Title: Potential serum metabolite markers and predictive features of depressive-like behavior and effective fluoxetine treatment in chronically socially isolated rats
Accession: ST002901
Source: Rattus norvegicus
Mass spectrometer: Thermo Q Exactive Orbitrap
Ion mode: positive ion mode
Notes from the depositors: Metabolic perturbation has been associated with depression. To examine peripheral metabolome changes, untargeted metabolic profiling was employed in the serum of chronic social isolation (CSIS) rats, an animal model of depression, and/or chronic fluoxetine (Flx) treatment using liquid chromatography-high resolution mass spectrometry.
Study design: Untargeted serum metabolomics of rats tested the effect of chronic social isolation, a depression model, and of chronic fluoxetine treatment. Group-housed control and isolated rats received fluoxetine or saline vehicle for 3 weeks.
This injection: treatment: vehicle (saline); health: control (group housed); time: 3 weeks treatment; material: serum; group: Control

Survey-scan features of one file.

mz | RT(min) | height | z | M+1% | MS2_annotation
144.102 | 9.96 | 2.3e8 | 1 | 8 |
261.180 | 10.01 | 1.4e7 | 1 | 12 |
145.105 | 10.01 | 9.4e6 | 1 | 4 |
118.086 | 10.07 | 1.6e9 | 1 | 0 |
235.165 | 10.07 | 1.6e8 | 1 | 10 |
119.089 | 10.07 | 9.1e7 | 1 | 8 |
182.081 | 10.07 | 8.7e7 | 1 | 10 |
136.075 | 10.07 | 2.9e7 | 1 | 8 | C8H10NO+
165.054 | 10.07 | 1.7e7 | 1 | 9 | C9H9O3+
123.044 | 10.07 | 1.4e7 | 1 | 8 |
192.108 | 10.07 | 1.0e7 | - | - |
130.086 | 10.07 | 5.8e6 | 1 | 7 | C6H12NO2+
147.044 | 10.07 | 5.5e6 | - | - | C9H7O2+
145.099 | 10.07 | 3.4e6 | - | - |
174.084 | 10.07 | 1.9e6 | - | - |
138.055 | 10.12 | 6.3e7 | 1 | 8 |
198.097 | 10.12 | 2.7e7 | - | - |
118.081 | 10.12 | 1.2e7 | - | - |
118.082 | 10.12 | 1.1e7 | - | - |
81.045 | 10.12 | 7.5e6 | - | - | C4H5N2+
118.093 | 10.12 | 3.5e6 | - | - |
180.086 | 10.12 | 2.1e6 | - | - |
70.065 | 10.17 | 5.5e6 | - | - |
140.068 | 10.17 | 3.8e6 | - | - |
257.146 | 10.17 | 3.1e6 | 1 | 9 |
100.075 | 10.17 | 2.3e6 | - | - |
116.070 | 10.22 | 6.9e8 | 1 | 6 | C5H10NO2+
122.084 | 10.28 | 4.4e7 | - | - |
116.066 | 10.28 | 4.0e6 | - | - |
104.070 | 10.28 | 3.9e6 | - | - |
116.074 | 10.28 | 3.5e6 | 1 | 14 |
75.075 | 10.28 | 2.8e6 | - | - |
117.067 | 10.28 | 2.4e6 | - | - |
71.068 | 10.28 | 2.1e6 | - | - |
60.056 | 10.33 | 2.9e6 | - | - |
83.060 | 10.39 | 7.5e7 | - | - |
84.911 | 10.39 | 4.0e6 | - | - |
177.134 | 10.39 | 2.4e6 | 1 | 7 |
86.908 | 10.39 | 1.7e6 | - | - |
182.985 | 10.44 | 4.6e6 | - | - |
95.060 | 10.44 | 3.2e6 | - | - | C5H7N2+
104.107 | 10.44 | 3.0e6 | - | - | C5H14NO [M]+
156.042 | 10.50 | 1.0e7 | 1 | 5 |
79.990 | 10.61 | 5.4e7 | 1 | 2 |
122.924 | 10.66 | 6.1e7 | 1 | 1 |
79.990 | 10.66 | 5.4e7 | 1 | 2 |
290.847 | 10.66 | 3.8e7 | 1 | 3 |
206.886 | 10.66 | 2.7e7 | 1 | 2 |
458.769 | 10.66 | 1.1e7 | 1 | 5 |
542.730 | 10.66 | 8.6e6 | 1 | 6 |
374.808 | 10.66 | 7.8e6 | 1 | 5 |
626.691 | 10.66 | 4.0e6 | - | - |
710.652 | 10.66 | 2.7e6 | - | - |
628.689 | 10.66 | 2.5e6 | - | - |
712.650 | 10.66 | 1.8e6 | - | - |
794.613 | 10.66 | 1.7e6 | - | - |
265.111 | 10.78 | 5.2e6 | 1 | 12 |
122.071 | 10.78 | 2.2e6 | 1 | 6 | C6H8N3+
83.060 | 10.83 | 8.3e7 | - | - |
81.045 | 10.83 | 8.1e6 | - | - |
200.068 | 10.83 | 5.2e6 | 1 | 7 |
162.112 | 10.88 | 1.8e9 | 1 | 8 | C7H16NO3+
229.154 | 10.88 | 9.0e6 | 1 | 12 | C11H21N2O3+
117.066 | 10.88 | 4.6e6 | - | - |
323.217 | 10.94 | 1.8e7 | 1 | 14 |
162.105 | 10.94 | 1.1e7 | - | - |
162.119 | 10.94 | 1.1e7 | 1 | 5 |
163.109 | 10.94 | 7.0e6 | 1 | 7 |
162.118 | 10.94 | 6.7e6 | 1 | 8 |
100.075 | 10.94 | 4.3e6 | 1 | 7 | C5H10NO+
162.121 | 10.94 | 3.9e6 | 1 | 14 |
162.123 | 10.94 | 2.8e6 | - | - |
103.039 | 10.94 | 2.6e6 | - | - |
102.091 | 10.94 | 2.3e6 | 1 | 5 |
84.064 | 10.99 | 4.1e6 | 1 | 3 |
189.123 | 10.99 | 1.7e6 | - | - |
157.097 | 11.05 | 1.3e7 | 1 | 7 | C7H13N2O2+
118.086 | 11.05 | 8.0e6 | - | - |
240.096 | 11.05 | 2.4e6 | - | - |
64.016 | 11.10 | 1.3e7 | - | - |
105.041 | 11.10 | 8.0e6 | - | - |
184.094 | 11.10 | 4.4e6 | - | - |
241.154 | 11.10 | 2.0e6 | - | - |
226.951 | 11.21 | 2.0e8 | 1 | 3 |
90.977 | 11.21 | 1.4e8 | 1 | 1 |
158.964 | 11.21 | 8.8e7 | 1 | 2 |
294.938 | 11.21 | 4.3e7 | - | - |
132.003 | 11.21 | 3.0e7 | - | - |
305.960 | 11.21 | 1.3e7 | - | - |
237.973 | 11.21 | 7.0e6 | - | - |
373.947 | 11.21 | 6.2e6 | - | - |
148.004 | 11.21 | 5.7e6 | - | - |
240.967 | 11.21 | 5.5e6 | 1 | 5 |
441.934 | 11.21 | 5.3e6 | - | - |
509.922 | 11.21 | 5.1e6 | - | - |
135.003 | 11.21 | 3.8e6 | 1 | 5 |
211.012 | 11.21 | 3.7e6 | - | - |
172.979 | 11.21 | 2.3e6 | - | - |
176.029 | 11.21 | 2.2e6 | - | - |
270.977 | 11.21 | 1.9e6 | 1 | 11 |
64.016 | 11.26 | 2.8e8 | 1 | 0 |
105.042 | 11.26 | 1.9e8 | 1 | 5 |
362.926 | 11.26 | 6.4e7 | - | - |
65.019 | 11.26 | 7.8e6 | - | - |
365.105 | 11.26 | 2.0e6 | - | - |
164.029 | 11.32 | 4.8e7 | 1 | 4 |
134.019 | 11.32 | 4.5e7 | - | - |
269.993 | 11.32 | 2.9e7 | - | - |
300.004 | 11.32 | 1.8e7 | - | - |
473.955 | 11.32 | 9.4e6 | - | - |
405.968 | 11.32 | 8.1e6 | - | - |
541.942 | 11.32 | 7.2e6 | - | - |
337.980 | 11.32 | 5.5e6 | - | - |
609.930 | 11.32 | 5.4e6 | - | - |
232.016 | 11.32 | 5.4e6 | - | - |
367.991 | 11.32 | 5.3e6 | - | - |
503.966 | 11.32 | 5.0e6 | - | - |
435.978 | 11.32 | 4.9e6 | - | - |
677.917 | 11.32 | 4.7e6 | - | - |
745.904 | 11.32 | 3.9e6 | - | - |
571.953 | 11.32 | 3.7e6 | - | - |
202.006 | 11.32 | 3.7e6 | - | - |
813.891 | 11.32 | 3.1e6 | - | - |
639.940 | 11.32 | 2.7e6 | - | - |
707.927 | 11.32 | 1.8e6 | - | - |
90.055 | 11.37 | 2.7e7 | 1 | 8 |
132.077 | 11.43 | 2.7e8 | 1 | 4 | C4H10N3O2+
176.040 | 11.43 | 4.5e7 | - | - |
312.015 | 11.43 | 9.5e6 | - | - |
244.027 | 11.43 | 6.0e6 | - | - |
515.977 | 11.43 | 4.0e6 | - | - |
197.089 | 11.43 | 3.5e6 | - | - |
219.071 | 11.43 | 3.4e6 | - | - |
133.074 | 11.43 | 2.7e6 | - | - |
155.062 | 11.43 | 2.4e6 | - | - |
114.066 | 11.43 | 2.2e6 | - | - |
90.977 | 11.48 | 1.1e8 | - | - |
430.913 | 11.48 | 6.2e7 | 1 | 6 |
498.900 | 11.48 | 4.2e7 | 1 | 8 |
566.887 | 11.48 | 3.3e7 | 1 | 8 |
634.875 | 11.48 | 2.7e7 | 1 | 10 |
702.862 | 11.48 | 1.9e7 | 1 | 11 |
770.849 | 11.48 | 1.4e7 | 1 | 12 |
838.836 | 11.48 | 1.0e7 | 1 | 14 |
444.928 | 11.48 | 4.4e6 | - | - |
736.856 | 11.48 | 3.9e6 | - | - |
363.929 | 11.48 | 3.8e6 | - | - |
512.916 | 11.48 | 3.6e6 | 1 | 10 |
376.941 | 11.48 | 3.6e6 | - | - |
668.868 | 11.48 | 3.5e6 | 1 | 8 |
580.903 | 11.48 | 3.2e6 | 1 | 11 |
648.890 | 11.48 | 2.5e6 | 1 | 14 |
308.954 | 11.48 | 2.2e6 | - | - |
295.942 | 11.48 | 2.1e6 | - | - |
716.877 | 11.48 | 2.0e6 | - | - |
600.881 | 11.48 | 1.8e6 | 1 | 10 |
804.843 | 11.53 | 3.4e6 | 1 | 13 |
199.990 | 11.53 | 2.0e6 | - | - |
872.830 | 11.53 | 1.9e6 | 1 | 22 |
64.016 | 11.64 | 2.6e8 | 1 | 0 |
90.977 | 11.75 | 7.2e7 | - | - |
83.060 | 11.75 | 6.5e7 | - | - |
214.006 | 11.75 | 1.2e7 | 1 | 5 |
192.024 | 11.75 | 1.0e7 | - | - |
281.993 | 11.75 | 1.0e7 | 1 | 7 |
173.029 | 11.75 | 8.9e6 | - | - |
148.060 | 11.75 | 6.6e6 | 1 | 6 | C5H9NO4 [M+H]+
417.968 | 11.75 | 4.2e6 | - | - |
349.980 | 11.75 | 4.1e6 | - | - |
485.955 | 11.75 | 3.6e6 | - | - |
553.942 | 11.75 | 2.3e6 | 1 | 13 |
621.929 | 11.75 | 2.0e6 | - | - |
462.989 | 11.91 | 2.7e6 | - | - |
230.095 | 11.91 | 1.9e6 | - | - |
191.040 | 11.97 | 1.3e8 | 1 | 6 |
83.060 | 11.97 | 7.8e7 | - | - |
64.016 | 11.97 | 6.6e7 | - | - |
327.014 | 11.97 | 1.5e7 | - | - |
259.027 | 11.97 | 1.3e7 | 1 | 7 |
427.078 | 11.97 | 8.4e6 | - | - |
81.045 | 11.97 | 7.5e6 | - | - |
395.002 | 11.97 | 4.9e6 | - | - |
76.039 | 11.97 | 3.6e6 | - | - |
252.077 | 11.97 | 2.4e6 | - | - |
147.076 | 12.02 | 2.3e8 | 1 | 6 | Glutamine, C5H10N2O3 [M+H]+
130.050 | 12.02 | 1.6e8 | - | - |
359.090 | 12.02 | 1.9e7 | - | - |
527.141 | 12.02 | 1.1e7 | - | - |
171.076 | 12.02 | 9.7e6 | 1 | 7 |
337.108 | 12.02 | 9.6e6 | - | - |
151.047 | 12.02 | 4.0e6 | - | - |
170.061 | 12.02 | 2.7e6 | - | - |
101.071 | 12.02 | 2.5e6 | - | - |
152.032 | 12.02 | 1.8e6 | - | - |
120.003 | 12.07 | 5.0e6 | - | - |
188.035 | 12.07 | 2.9e6 | 1 | 5 |
210.017 | 12.07 | 2.1e6 | 1 | 4 |
106.049 | 12.13 | 8.9e6 | - | - | C3H7NO3 [M+H]+
118.086 | 12.13 | 5.7e6 | 1 | 5 |
162.112 | 12.13 | 3.2e6 | - | - | C7H16NO3+
95.060 | 12.13 | 2.9e6 | - | - | C5H7N2+
114.066 | 12.13 | 1.7e6 | 1 | 5 |
133.061 | 12.18 | 2.7e7 | 1 | 4 |
150.014 | 12.18 | 6.8e6 | 1 | 3 |
177.024 | 12.18 | 5.3e6 | - | - |
132.102 | 12.18 | 3.4e6 | 1 | 6 |
100.076 | 12.18 | 2.6e6 | - | - |
83.060 | 12.24 | 6.4e7 | - | - |
212.100 | 12.24 | 7.6e6 | - | - |
81.045 | 12.24 | 6.5e6 | - | - |
190.118 | 12.24 | 4.9e6 | - | - |
88.039 | 12.24 | 4.4e6 | 1 | 2 |
110.057 | 12.24 | 4.1e6 | - | - |
107.053 | 12.24 | 3.0e6 | - | - |
60.045 | 12.24 | 2.8e6 | - | - |
155.042 | 12.24 | 2.2e6 | - | - |
132.077 | 12.24 | 1.8e6 | 1 | 4 |
134.045 | 12.35 | 3.2e6 | 1 | 4 | C4H8NO4+
83.060 | 12.40 | 5.6e7 | - | - |
118.086 | 12.51 | 4.3e6 | - | - |
83.060 | 12.57 | 8.2e7 | - | - |
104.107 | 12.57 | 1.7e6 | - | - |
205.082 | 12.68 | 7.0e6 | 1 | 7 | Glutamylglycine, C7H12N2O5 [M+H]+
176.103 | 12.73 | 7.2e7 | 1 | 7 | Citrulline, C6H13N3O3 [M+H]+
159.076 | 12.73 | 4.8e7 | 1 | 7 |
198.085 | 12.73 | 2.2e7 | 1 | 7 |
81.045 | 12.73 | 6.9e6 | - | - |
116.070 | 12.73 | 4.1e6 | 1 | 5 | C5H10NO2+
83.060 | 12.79 | 6.5e7 | 1 | 6 |
122.081 | 12.79 | 5.9e6 | - | - |
216.063 | 13.01 | 2.5e6 | - | - |
403.229 | 13.01 | 2.3e6 | 1 | 17 |
276.118 | 13.06 | 7.3e6 | 1 | 10 | C10H18N3O6+
83.060 | 13.23 | 5.9e7 | - | - |
83.060 | 13.34 | 5.5e7 | - | - |
255.064 | 13.34 | 4.1e6 | - | - |
81.045 | 13.45 | 5.5e6 | - | - |
100.076 | 13.61 | 3.1e6 | - | - |
632.816 | 13.61 | 1.7e6 | 2 | 64 |
81.045 | 13.84 | 6.3e6 | - | - |
100.075 | 13.84 | 3.0e6 | - | - |
280.091 | 13.89 | 2.8e7 | 1 | 9 |
84.064 | 13.89 | 4.2e6 | - | - |
245.185 | 13.89 | 2.4e6 | 1 | 11 | C12H25N2O3+
258.110 | 13.95 | 2.8e8 | 1 | 9 | C8H21NO6P+
537.194 | 13.95 | 1.4e7 | 1 | 18 | C16H40N2NaO12P2+
515.212 | 13.95 | 1.0e7 | 1 | 17 | C16H41N2O12P2+
104.107 | 13.95 | 3.5e6 | 1 | 6 | C5H14NO [M]+
184.073 | 13.95 | 2.8e6 | 1 | 6 | C5H15NO4P+
83.060 | 14.06 | 9.3e7 | - | - |
81.045 | 14.11 | 6.8e6 | - | - |
118.086 | 14.11 | 2.7e6 | - | - | C5H12NO2+
182.985 | 14.17 | 2.3e6 | 1 | 6 |
132.102 | 14.33 | 1.9e6 | - | - | C6H14NO2+
90.055 | 14.39 | 1.8e6 | - | - |
83.060 | 14.44 | 5.9e7 | - | - |
245.185 | 14.50 | 4.4e6 | 1 | 13 | C12H25N2O3+
100.075 | 14.61 | 3.2e6 | - | - |
83.060 | 14.72 | 6.1e7 | 1 | 5 |
203.150 | 14.94 | 1.1e7 | 1 | 9 | C8H18N4O2 [M+H]+
83.060 | 15.05 | 5.6e7 | - | - | C4H7N2+
151.035 | 15.15 | 2.8e6 | 1 | 5 |
81.045 | 15.32 | 5.3e6 | - | - |
188.139 | 15.37 | 2.8e7 | 1 | 9 | NIL, C8H17N3O2 [M+H]+
151.035 | 15.43 | 2.6e6 | - | - |
118.086 | 15.43 | 2.3e6 | - | - | C5H12NO2+
189.134 | 15.43 | 1.9e6 | - | - | C7H17N4O2+
100.076 | 15.48 | 5.1e6 | 1 | 6 |
174.123 | 15.76 | 4.7e6 | 1 | 7 |
83.060 | 15.92 | 6.0e7 | - | - |
170.092 | 15.92 | 1.3e7 | 1 | 7 |
189.134 | 15.92 | 4.2e6 | 1 | 8 | C7H17N4O2+
124.087 | 15.92 | 3.2e6 | 1 | 6 | C6H10N3+
156.076 | 16.14 | 2.1e8 | 1 | 7 |
83.060 | 16.14 | 7.7e7 | - | - |
110.071 | 16.14 | 5.1e7 | 1 | 6 | C5H8N3+
165.088 | 16.14 | 3.8e7 | - | - |
118.079 | 16.14 | 1.3e7 | 1 | 0 |
238.099 | 16.14 | 9.4e6 | - | - | Ketamine, C13H16ClNO [M+H]+
178.058 | 16.14 | 5.2e6 | 1 | 9 |
100.075 | 16.14 | 3.7e6 | - | - |
240.096 | 16.14 | 2.9e6 | 1 | 15 |
95.060 | 16.14 | 2.4e6 | - | - | C5H7N2+
157.073 | 16.14 | 2.3e6 | 1 | 6 |
123.085 | 16.14 | 1.9e6 | - | - |
164.084 | 16.14 | 1.7e6 | - | - |
161.128 | 16.35 | 5.6e6 | 1 | 7 | N-Methyllysine, C7H16N2O2 [M+H]+
175.143 | 16.41 | 5.3e6 | 1 | 9 | C8H19N2O2+
81.045 | 16.46 | 4.9e6 | - | - |
84.064 | 16.46 | 3.9e6 | - | - |
175.119 | 16.52 | 3.2e8 | 1 | 6 | Arginine, C6H14N4O2 [M+H]+
185.127 | 16.52 | 1.9e7 | - | - |
349.229 | 16.52 | 6.5e6 | 1 | 11 | C12H29N8O4+
130.097 | 16.52 | 4.8e6 | 1 | 5 |
176.116 | 16.52 | 4.5e6 | 1 | 6 |
158.092 | 16.52 | 4.4e6 | 1 | 6 |
197.100 | 16.52 | 2.8e6 | 1 | 6 |
170.092 | 16.63 | 3.4e7 | 1 | 8 | C7H12N3O2+
191.139 | 16.63 | 2.9e6 | 1 | 9 | C8H19N2O3+
118.086 | 16.63 | 2.1e6 | - | - | C5H12NO2+
74.096 | 16.68 | 1.9e6 | - | - |
302.134 | 16.74 | 1.7e6 | 1 | 13 | C12H20N3O6+
147.112 | 16.90 | 3.0e8 | 1 | 0 |
130.086 | 16.90 | 1.5e8 | 1 | 7 | C6H12NO2+
148.116 | 16.90 | 2.0e7 | 1 | 2 |
155.127 | 16.90 | 9.8e6 | - | - |
129.102 | 16.90 | 5.7e6 | 1 | 6 |
81.045 | 16.90 | 5.1e6 | - | - |
137.103 | 16.90 | 4.5e6 | - | - |
246.181 | 17.06 | 7.2e6 | 1 | 12 |
241.129 | 17.12 | 2.8e6 | 1 | 10 | Anserine, C10H16N4O3 [M+H]+
70.065 | 17.23 | 2.8e6 | 1 | 7 |
189.159 | 17.29 | 8.3e7 | 1 | 10 |
83.060 | 17.29 | 6.0e7 | - | - |
133.097 | 17.29 | 5.3e7 | 1 | 0 |
116.070 | 17.29 | 2.8e7 | 1 | 6 | C5H10NO2+
115.086 | 17.29 | 5.5e6 | 1 | 6 |
70.065 | 17.29 | 3.7e6 | 1 | 5 |
100.075 | 17.29 | 3.7e6 | - | - |
134.100 | 17.29 | 2.9e6 | 1 | 7 |
83.060 | 17.39 | 5.0e7 | - | - |
74.096 | 17.45 | 2.0e6 | - | - |
100.076 | 17.50 | 3.6e6 | - | - |
81.045 | 17.61 | 4.3e6 | - | - | C4H5N2+
100.076 | 17.78 | 3.5e6 | - | - |
74.096 | 17.83 | 1.9e6 | - | - |
83.060 | 17.94 | 4.0e7 | - | - | C4H7N2+
309.165 | 18.17 | 3.1e6 | 1 | 13 |
83.060 | 18.22 | 5.1e7 | 1 | 5 | C4H7N2+
81.045 | 18.22 | 4.6e6 | - | - | C4H5N2+
100.076 | 18.33 | 3.8e6 | - | - | C5H10NO+
81.045 | 18.55 | 4.1e6 | - | - |
146.165 | 18.55 | 1.8e6 | 1 | 8 | spermidine, C7H19N3 [M+H]+
74.096 | 18.72 | 2.2e6 | - | - |
146.165 | 18.99 | 1.8e6 | - | - | spermidine, C7H19N3 [M+H]+
84.064 | 19.05 | 2.3e6 | - | - |
104.107 | 19.05 | 1.7e6 | - | - | C5H14NO [M]+
74.096 | 19.32 | 1.9e6 | - | - |
83.060 | 19.43 | 3.9e7 | - | - |
83.060 | 19.54 | 4.3e7 | - | - |
100.076 | 19.54 | 3.5e6 | - | - |
81.045 | 19.59 | 4.1e6 | - | - | C4H5N2+
74.096 | 19.59 | 2.0e6 | - | - |
95.060 | 19.65 | 5.0e6 | 1 | 6 | C5H7N2+
112.087 | 19.70 | 4.6e7 | 1 | 5 | Histamine, C5H9N3 [M+H]+
113.090 | 19.76 | 2.7e6 | 1 | 2 |
83.060 | 19.81 | 5.4e7 | 1 | 5 |
100.075 | 19.81 | 4.3e6 | - | - |
74.096 | 19.81 | 2.1e6 | - | - |
167.012 | 20.03 | 9.8e6 | 1 | 5 |
181.028 | 20.09 | 2.4e6 | 1 | 6 |
208.039 | 20.09 | 2.4e6 | 1 | 7 |
100.076 | 20.20 | 3.4e6 | - | - |
81.045 | 20.25 | 3.9e6 | - | - | C4H5N2+
83.060 | 20.53 | 4.6e7 | - | - |
100.076 | 20.58 | 5.1e6 | - | - | C5H10NO+
74.096 | 20.58 | 2.1e6 | - | - |
83.060 | 20.86 | 4.3e7 | - | - |
83.060 | 20.97 | 4.5e7 | - | - |
123.085 | 21.24 | 2.3e6 | 1 | 10 |
100.076 | 21.35 | 3.8e6 | - | - | C5H10NO+
83.060 | 21.40 | 4.9e7 | 1 | 5 |
72.081 | 21.51 | 3.0e6 | 1 | 4 |
81.045 | 21.62 | 4.0e6 | - | - | C4H5N2+
89.107 | 21.62 | 2.1e6 | 1 | 5 |
74.096 | 21.68 | 2.3e6 | - | - |
84.064 | 21.95 | 2.3e6 | - | - |
100.076 | 22.23 | 3.8e6 | - | - | C5H10NO+
74.096 | 22.23 | 2.2e6 | - | - |
83.060 | 22.28 | 5.1e7 | - | - |
95.060 | 22.28 | 1.7e6 | - | - | C5H7N2+
100.075 | 22.56 | 3.6e6 | - | - | C5H10NO+
74.096 | 22.61 | 1.9e6 | - | - |
83.060 | 22.72 | 4.6e7 | 1 | 6 |
182.985 | 23.05 | 4.3e6 | 1 | 5 |
197.000 | 23.05 | 2.4e6 | 1 | 5 |
100.076 | 23.11 | 4.1e6 | - | - | C5H10NO+
81.045 | 23.11 | 4.0e6 | - | - |
83.060 | 23.16 | 3.5e7 | - | - |
83.060 | 23.27 | 4.0e7 | - | - |
74.096 | 23.27 | 1.8e6 | - | - |
83.060 | 23.55 | 4.3e7 | - | - |
83.060 | 23.66 | 4.7e7 | - | - |
104.107 | 23.83 | 1.7e6 | - | - |
74.096 | 23.93 | 1.8e6 | - | - |
83.060 | 23.99 | 4.8e7 | - | - |
104.107 | 24.04 | 2.2e6 | - | - |
74.096 | 24.04 | 2.0e6 | - | - |
123.085 | 24.04 | 2.0e6 | - | - |
100.076 | 24.48 | 4.0e6 | 1 | 0 | C5H10NO+
81.045 | 24.54 | 4.2e6 | 1 | 4 | C4H5N2+
83.060 | 24.76 | 5.9e7 | - | - |
104.107 | 24.76 | 1.9e6 | - | - |
95.060 | 24.81 | 1.9e6 | - | - | C5H7N2+
100.075 | 25.09 | 4.0e6 | - | - | C5H10NO+
81.045 | 25.14 | 5.8e6 | - | - | C4H5N2+
123.085 | 25.14 | 1.9e6 | - | - |
100.076 | 25.20 | 3.9e6 | - | - | C5H10NO+
84.064 | 25.20 | 2.9e6 | - | - |
104.107 | 25.47 | 2.1e6 | - | - | C5H14NO+
